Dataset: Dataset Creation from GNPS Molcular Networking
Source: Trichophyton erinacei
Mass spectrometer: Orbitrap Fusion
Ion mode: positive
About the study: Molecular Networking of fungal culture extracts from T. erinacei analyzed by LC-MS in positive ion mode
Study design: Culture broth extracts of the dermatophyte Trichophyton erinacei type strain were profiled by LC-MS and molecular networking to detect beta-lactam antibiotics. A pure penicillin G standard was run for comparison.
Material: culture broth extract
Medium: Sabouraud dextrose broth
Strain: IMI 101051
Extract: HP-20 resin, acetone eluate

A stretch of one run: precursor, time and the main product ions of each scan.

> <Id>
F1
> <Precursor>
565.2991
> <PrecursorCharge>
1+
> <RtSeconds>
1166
m/z 452.2111 intensidad 100
m/z 537.2671 intensidad 54
m/z 453.1790 intensidad 19
m/z 538.3320 intensidad 8
m/z 395.2101 intensidad 4
m/z 463.2740 intensidad 4
m/z 453.9661 intensidad 4
m/z 367.2121 intensidad 3
m/z 520.2711 intensidad 3
m/z 535.5051 intensidad 3
m/z 547.2810 intensidad 2

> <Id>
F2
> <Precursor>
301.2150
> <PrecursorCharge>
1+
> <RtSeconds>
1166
m/z 283.2040 intensidad 100
m/z 243.1841 intensidad 96
m/z 225.1801 intensidad 47
m/z 255.2031 intensidad 41
m/z 241.2121 intensidad 34
m/z 273.2031 intensidad 30
m/z 215.1331 intensidad 30
m/z 265.2431 intensidad 29
m/z 161.0831 intensidad 28
m/z 159.1501 intensidad 28
m/z 213.1101 intensidad 25
m/z 185.1571 intensidad 24
m/z 201.1861 intensidad 24
m/z 227.1731 intensidad 23

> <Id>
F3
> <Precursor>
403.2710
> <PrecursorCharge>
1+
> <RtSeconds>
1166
m/z 356.2231 intensidad 100
m/z 385.2111 intensidad 86
m/z 357.1660 intensidad 77
m/z 347.2431 intensidad 44
m/z 375.1830 intensidad 40
m/z 272.1931 intensidad 34
m/z 384.2151 intensidad 32
m/z 358.1920 intensidad 32
m/z 386.2731 intensidad 31
m/z 361.2041 intensidad 30
m/z 376.1000 intensidad 27
m/z 360.3130 intensidad 23
m/z 307.1041 intensidad 23
m/z 279.2031 intensidad 22

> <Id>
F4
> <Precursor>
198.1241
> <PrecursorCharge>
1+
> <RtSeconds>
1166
m/z 154.1191 intensidad 100
m/z 129.0551 intensidad 58
m/z 70.0591 intensidad 36
m/z 180.0681 intensidad 34
m/z 111.0290 intensidad 30
m/z 126.1060 intensidad 28
m/z 169.1190 intensidad 25
m/z 110.0920 intensidad 24
m/z 154.9501 intensidad 22
m/z 150.1011 intensidad 22
m/z 170.1341 intensidad 22
m/z 118.0970 intensidad 19
m/z 132.0790 intensidad 17
m/z 168.1571 intensidad 16

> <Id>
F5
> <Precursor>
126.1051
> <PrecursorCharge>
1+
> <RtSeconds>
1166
m/z 70.0401 intensidad 100
m/z 108.0120 intensidad 20
m/z 68.0181 intensidad 10
m/z 84.0511 intensidad 7
m/z 109.0720 intensidad 6

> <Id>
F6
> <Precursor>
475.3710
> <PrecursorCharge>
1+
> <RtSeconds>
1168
m/z 457.3420 intensidad 100
m/z 439.3151 intensidad 49
m/z 421.3321 intensidad 15
m/z 458.3501 intensidad 12
m/z 440.2881 intensidad 9
m/z 371.2711 intensidad 8
m/z 353.3101 intensidad 4
m/z 249.1170 intensidad 3
m/z 305.2111 intensidad 3
m/z 456.4751 intensidad 3
m/z 403.3040 intensidad 2
m/z 287.2071 intensidad 2
m/z 422.3040 intensidad 2
m/z 193.1601 intensidad 2

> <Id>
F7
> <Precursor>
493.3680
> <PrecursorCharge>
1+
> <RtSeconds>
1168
m/z 475.3391 intensidad 100
m/z 457.3781 intensidad 52
m/z 439.3611 intensidad 21
m/z 474.5461 intensidad 11
m/z 421.3571 intensidad 6
m/z 476.1290 intensidad 6
m/z 371.2970 intensidad 2

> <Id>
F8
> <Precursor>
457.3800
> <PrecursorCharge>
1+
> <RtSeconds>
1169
m/z 439.3520 intensidad 100
m/z 421.3381 intensidad 30
m/z 371.2801 intensidad 20
m/z 440.3391 intensidad 19
m/z 353.2791 intensidad 8
m/z 372.2641 intensidad 6
m/z 287.2121 intensidad 5
m/z 403.3361 intensidad 5
m/z 422.3271 intensidad 4
m/z 163.0820 intensidad 4
m/z 249.2530 intensidad 4
m/z 438.7310 intensidad 4
m/z 359.2531 intensidad 3
m/z 213.1860 intensidad 3

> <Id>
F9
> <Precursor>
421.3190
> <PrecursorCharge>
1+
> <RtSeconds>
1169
m/z 403.3260 intensidad 100
m/z 335.2420 intensidad 44
m/z 281.2281 intensidad 25
m/z 239.2390 intensidad 24
m/z 365.2540 intensidad 22
m/z 404.2841 intensidad 18
m/z 319.1951 intensidad 17
m/z 295.2131 intensidad 15
m/z 297.2371 intensidad 14
m/z 323.2771 intensidad 13
m/z 279.2040 intensidad 13
m/z 213.2381 intensidad 12
m/z 267.2530 intensidad 12
m/z 293.2991 intensidad 11

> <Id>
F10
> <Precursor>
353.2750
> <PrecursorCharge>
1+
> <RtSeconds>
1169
m/z 335.2520 intensidad 100
m/z 267.2041 intensidad 85
m/z 213.2251 intensidad 71
m/z 199.1020 intensidad 27
m/z 336.2320 intensidad 20
m/z 211.0801 intensidad 14
m/z 227.2111 intensidad 14
m/z 223.1520 intensidad 14
m/z 157.1001 intensidad 13
m/z 149.1640 intensidad 12
m/z 187.1780 intensidad 12
m/z 253.2481 intensidad 11
m/z 145.0910 intensidad 11
m/z 176.9720 intensidad 10

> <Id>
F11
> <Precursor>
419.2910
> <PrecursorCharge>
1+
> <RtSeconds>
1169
m/z 401.2601 intensidad 100
m/z 402.2290 intensidad 30
m/z 391.2291 intensidad 29
m/z 333.2670 intensidad 27
m/z 392.1381 intensidad 26
m/z 335.2220 intensidad 17
m/z 377.2340 intensidad 16
m/z 363.3071 intensidad 13
m/z 277.2471 intensidad 13
m/z 349.1851 intensidad 12
m/z 375.3081 intensidad 12
m/z 291.0580 intensidad 10
m/z 359.1221 intensidad 10
m/z 317.2270 intensidad 10

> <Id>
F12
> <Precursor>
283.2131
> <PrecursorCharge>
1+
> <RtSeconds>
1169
m/z 265.1861 intensidad 100
m/z 239.1200 intensidad 97
m/z 255.1061 intensidad 85
m/z 241.1190 intensidad 71
m/z 227.1120 intensidad 46
m/z 265.9890 intensidad 40
m/z 213.0981 intensidad 39
m/z 240.1021 intensidad 39
m/z 223.0761 intensidad 33
m/z 256.0471 intensidad 33
m/z 225.1321 intensidad 26
m/z 226.0741 intensidad 24
m/z 247.1440 intensidad 24
m/z 195.0010 intensidad 20

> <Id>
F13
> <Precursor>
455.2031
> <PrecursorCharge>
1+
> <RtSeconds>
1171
m/z 387.1141 intensidad 100
m/z 437.1441 intensidad 98
m/z 254.0400 intensidad 73
m/z 399.1581 intensidad 46
m/z 438.1011 intensidad 30
m/z 241.1731 intensidad 25
m/z 427.1280 intensidad 25
m/z 369.1640 intensidad 21
m/z 388.0310 intensidad 19
m/z 381.0710 intensidad 19
m/z 214.1331 intensidad 15
m/z 236.1331 intensidad 14
m/z 242.0841 intensidad 13
m/z 255.1091 intensidad 12

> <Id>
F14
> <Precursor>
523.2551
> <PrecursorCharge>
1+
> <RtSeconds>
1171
m/z 467.1950 intensidad 100
m/z 455.1641 intensidad 86
m/z 322.1530 intensidad 59
m/z 505.2740 intensidad 46
m/z 478.1011 intensidad 40
m/z 310.1561 intensidad 29
m/z 468.2161 intensidad 27
m/z 456.2310 intensidad 26
m/z 506.1950 intensidad 23
m/z 266.0350 intensidad 15
m/z 437.2141 intensidad 15
m/z 309.0901 intensidad 14
m/z 504.3161 intensidad 13
m/z 495.2420 intensidad 12

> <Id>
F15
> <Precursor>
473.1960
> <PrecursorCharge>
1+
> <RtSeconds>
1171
m/z 455.1681 intensidad 100
m/z 456.1920 intensidad 30
m/z 387.1731 intensidad 14
m/z 399.0951 intensidad 8
m/z 377.1111 intensidad 7
m/z 454.1761 intensidad 6
m/z 257.0261 intensidad 5
m/z 417.0840 intensidad 5
m/z 404.1451 intensidad 4
m/z 327.1730 intensidad 4
m/z 405.2331 intensidad 4
m/z 257.9831 intensidad 4
m/z 258.9111 intensidad 3
m/z 378.1721 intensidad 3

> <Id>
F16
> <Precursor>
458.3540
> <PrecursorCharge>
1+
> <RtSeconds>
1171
m/z 440.3460 intensidad 100
m/z 422.3581 intensidad 24
m/z 441.3361 intensidad 19
m/z 372.3210 intensidad 17
m/z 354.2381 intensidad 8
m/z 423.3241 intensidad 5
m/z 439.7321 intensidad 5
m/z 250.2021 intensidad 3
m/z 163.1201 intensidad 3
m/z 255.1690 intensidad 3
m/z 288.2991 intensidad 3
m/z 270.1380 intensidad 2
m/z 353.2691 intensidad 2
m/z 360.2031 intensidad 2

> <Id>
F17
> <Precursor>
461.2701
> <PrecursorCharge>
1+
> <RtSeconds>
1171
m/z 433.3011 intensidad 100
m/z 183.0921 intensidad 67
m/z 293.1951 intensidad 33
m/z 443.3071 intensidad 21
m/z 415.2861 intensidad 11
m/z 346.2220 intensidad 9
m/z 277.3011 intensidad 9
m/z 321.1521 intensidad 7
m/z 442.4371 intensidad 7
m/z 307.2231 intensidad 6
m/z 165.0881 intensidad 5
m/z 387.2191 intensidad 4
m/z 279.2431 intensidad 4
m/z 181.0681 intensidad 4

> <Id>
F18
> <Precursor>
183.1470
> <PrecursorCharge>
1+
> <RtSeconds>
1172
m/z 155.1581 intensidad 100
m/z 138.1381 intensidad 91
m/z 127.0641 intensidad 15
m/z 139.1001 intensidad 6
m/z 70.0721 intensidad 5
m/z 156.1310 intensidad 5
m/z 168.9041 intensidad 2
m/z 86.1041 intensidad 2

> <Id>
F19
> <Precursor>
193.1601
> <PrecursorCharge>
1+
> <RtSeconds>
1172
m/z 175.2061 intensidad 100
m/z 166.1091 intensidad 41
m/z 105.0740 intensidad 34
m/z 165.1090 intensidad 31
m/z 107.0671 intensidad 20
m/z 133.0781 intensidad 18
m/z 152.0341 intensidad 15
m/z 151.0390 intensidad 14
m/z 176.1801 intensidad 10
m/z 119.0611 intensidad 10
m/z 135.0231 intensidad 7
m/z 137.0891 intensidad 7
m/z 138.0340 intensidad 6
m/z 149.0820 intensidad 6

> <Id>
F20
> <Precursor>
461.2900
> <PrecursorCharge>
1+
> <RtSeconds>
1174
m/z 183.0841 intensidad 100
m/z 433.2901 intensidad 74
m/z 293.1871 intensidad 33
m/z 434.3130 intensidad 21
m/z 443.2550 intensidad 13
m/z 294.1900 intensidad 9
m/z 415.2961 intensidad 8
m/z 184.0600 intensidad 7
m/z 277.2171 intensidad 7
m/z 346.3000 intensidad 6
m/z 278.2701 intensidad 5
m/z 321.2341 intensidad 4
m/z 416.2961 intensidad 4
m/z 442.2601 intensidad 4

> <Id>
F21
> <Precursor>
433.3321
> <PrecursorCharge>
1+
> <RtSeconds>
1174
m/z 293.2081 intensidad 100
m/z 294.2111 intensidad 19
m/z 275.1660 intensidad 16
m/z 416.2751 intensidad 10
m/z 415.2711 intensidad 9
m/z 276.0651 intensidad 4
m/z 251.2221 intensidad 3

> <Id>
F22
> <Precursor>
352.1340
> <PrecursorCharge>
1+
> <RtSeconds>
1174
m/z 324.1320 intensidad 100
m/z 306.1221 intensidad 57
m/z 325.1190 intensidad 21
m/z 307.0840 intensidad 10
m/z 323.3241 intensidad 3

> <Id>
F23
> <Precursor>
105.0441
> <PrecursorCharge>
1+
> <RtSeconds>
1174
m/z 76.9601 intensidad 100
m/z 78.9390 intensidad 4
m/z 77.5751 intensidad 3

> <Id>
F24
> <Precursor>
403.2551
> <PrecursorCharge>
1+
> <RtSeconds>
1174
m/z 385.2641 intensidad 100
m/z 347.2610 intensidad 46
m/z 384.2391 intensidad 44
m/z 375.2171 intensidad 35
m/z 376.1930 intensidad 30
m/z 386.1870 intensidad 29
m/z 319.2281 intensidad 26
m/z 356.2431 intensidad 24
m/z 361.2631 intensidad 21
m/z 374.3751 intensidad 21
m/z 291.1260 intensidad 19
m/z 277.1750 intensidad 18
m/z 360.1801 intensidad 17
m/z 307.2381 intensidad 17

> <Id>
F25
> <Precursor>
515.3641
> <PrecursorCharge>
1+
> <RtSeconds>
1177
m/z 497.2751 intensidad 100
m/z 498.2950 intensidad 33
m/z 499.1051 intensidad 11
m/z 341.0710 intensidad 11
m/z 427.2721 intensidad 8
m/z 351.2941 intensidad 7
m/z 487.0301 intensidad 6
m/z 496.4241 intensidad 6
m/z 457.2490 intensidad 5
m/z 409.3500 intensidad 5
m/z 194.1330 intensidad 4
m/z 371.2491 intensidad 4
m/z 359.2901 intensidad 4
m/z 360.0700 intensidad 4

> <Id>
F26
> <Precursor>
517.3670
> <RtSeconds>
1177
m/z 499.3761 intensidad 100
m/z 498.3201 intensidad 23
m/z 459.1721 intensidad 13
m/z 500.3620 intensidad 9
m/z 410.2471 intensidad 5
m/z 481.4761 intensidad 4
m/z 207.0950 intensidad 4
m/z 429.1821 intensidad 3
m/z 371.1241 intensidad 3
m/z 445.1390 intensidad 2
m/z 208.2140 intensidad 2
m/z 428.3560 intensidad 2

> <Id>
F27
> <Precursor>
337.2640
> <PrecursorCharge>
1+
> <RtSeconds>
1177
m/z 319.2570 intensidad 100
m/z 209.1881 intensidad 25
m/z 227.1721 intensidad 15
m/z 320.1860 intensidad 7
m/z 255.1520 intensidad 4
m/z 187.1460 intensidad 4
m/z 237.1750 intensidad 4
m/z 225.1470 intensidad 3
m/z 241.1091 intensidad 3
m/z 309.2601 intensidad 3
m/z 293.2281 intensidad 3
m/z 223.1461 intensidad 2
m/z 295.2500 intensidad 2

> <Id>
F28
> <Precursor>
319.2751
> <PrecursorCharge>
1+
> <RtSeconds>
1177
m/z 209.1490 intensidad 100
m/z 223.2051 intensidad 19
m/z 210.1150 intensidad 17
m/z 263.2081 intensidad 16
m/z 237.2031 intensidad 14
m/z 304.2361 intensidad 11
m/z 249.1961 intensidad 10
m/z 277.2061 intensidad 9
m/z 211.1381 intensidad 7
m/z 291.2201 intensidad 6
m/z 264.1030 intensidad 6
m/z 225.1800 intensidad 6
m/z 235.1521 intensidad 5
m/z 194.1081 intensidad 4

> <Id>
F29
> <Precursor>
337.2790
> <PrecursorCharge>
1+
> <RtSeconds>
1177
m/z 319.2840 intensidad 100
m/z 209.1611 intensidad 13
m/z 227.1521 intensidad 12
m/z 320.2680 intensidad 10
m/z 309.2021 intensidad 8
m/z 187.1321 intensidad 6
m/z 255.1830 intensidad 5
m/z 293.2360 intensidad 4
m/z 225.2100 intensidad 4
m/z 237.1791 intensidad 4
m/z 239.2281 intensidad 4
m/z 241.1760 intensidad 4
m/z 223.1440 intensidad 3
m/z 295.1801 intensidad 3

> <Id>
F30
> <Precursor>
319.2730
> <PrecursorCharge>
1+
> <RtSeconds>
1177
m/z 209.1081 intensidad 100
m/z 263.1651 intensidad 31
m/z 223.1151 intensidad 24
m/z 237.1931 intensidad 23
m/z 277.2031 intensidad 19
m/z 249.1201 intensidad 18
m/z 210.1431 intensidad 16
m/z 211.1620 intensidad 15
m/z 264.1571 intensidad 11
m/z 225.1550 intensidad 9
m/z 235.1561 intensidad 8
m/z 171.0871 intensidad 7
m/z 195.1020 intensidad 7
m/z 304.2111 intensidad 7
